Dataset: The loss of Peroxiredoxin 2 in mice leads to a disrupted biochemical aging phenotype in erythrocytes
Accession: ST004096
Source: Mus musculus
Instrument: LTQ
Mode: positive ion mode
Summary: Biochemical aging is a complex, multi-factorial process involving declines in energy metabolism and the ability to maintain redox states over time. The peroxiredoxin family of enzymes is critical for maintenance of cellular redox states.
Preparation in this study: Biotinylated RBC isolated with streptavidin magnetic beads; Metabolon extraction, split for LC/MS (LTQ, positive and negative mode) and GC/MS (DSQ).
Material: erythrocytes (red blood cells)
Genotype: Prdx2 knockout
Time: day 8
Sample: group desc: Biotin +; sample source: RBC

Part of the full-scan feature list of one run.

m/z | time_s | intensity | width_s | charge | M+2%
269.0 | 275 | 4.5e4 | 2 | - | -
232.1 | 275 | 4.4e4 | 3 | - | -
115.2 | 275 | 2.3e4 | 26 | - | -
561.9 | 275 | 2.2e4 | 2 | - | -
563.4 | 275 | 1.5e4 | 2 | 1 | -
546.7 | 275 | 1.1e4 | 3 | - | -
208.1 | 275 | 5.0e4 | 12 | - | -
295.2 | 275 | 1.7e4 | 21 | - | -
344.2 | 275 | 1.3e4 | 5 | - | -
369.3 | 275 | 1.2e4 | 4 | - | -
548.4 | 275 | 1.2e4 | 4 | - | -
391.0 | 276 | 5.5e4 | 4 | - | -
810.4 | 276 | 3.7e4 | 3 | - | -
373.2 | 276 | 2.5e4 | 4 | - | -
372.2 | 276 | 2.5e4 | 2 | - | -
433.2 | 276 | 2.1e4 | 3 | - | -
572.9 | 276 | 2.0e4 | 2 | - | -
536.2 | 276 | 1.9e4 | 3 | - | -
490.1 | 276 | 1.5e4 | 2 | - | -
371.2 | 276 | 1.5e4 | 2 | - | -
375.2 | 276 | 1.5e4 | 4 | - | -
367.2 | 276 | 1.2e4 | 4 | - | -
495.1 | 276 | 1.2e4 | 3 | - | -
456.2 | 276 | 1.1e4 | 4 | - | -
388.1 | 276 | 5.4e4 | 2 | - | -
317.2 | 276 | 3.2e4 | 3 | - | -
385.3 | 276 | 1.4e4 | 13 | - | -
386.4 | 276 | 1.1e4 | 5 | - | -
465.2 | 276 | 1.1e4 | 2 | - | -
411.3 | 276 | 7.4e4 | 10 | - | -
316.2 | 276 | 7.3e4 | 3 | - | -
284.2 | 276 | 3.9e4 | 2 | - | -
584.1 | 276 | 3.3e4 | 1 | - | -
585.2 | 276 | 2.0e4 | 2 | - | -
285.1 | 276 | 2.0e4 | 8 | - | -
595.0 | 277 | 2.1e4 | 2 | - | -
596.6 | 277 | 1.3e4 | 3 | - | -
594.7 | 277 | 1.9e4 | 2 | - | -
596.0 | 277 | 1.6e4 | 4 | 1 | -
374.1 | 277 | 1.5e4 | 4 | - | -
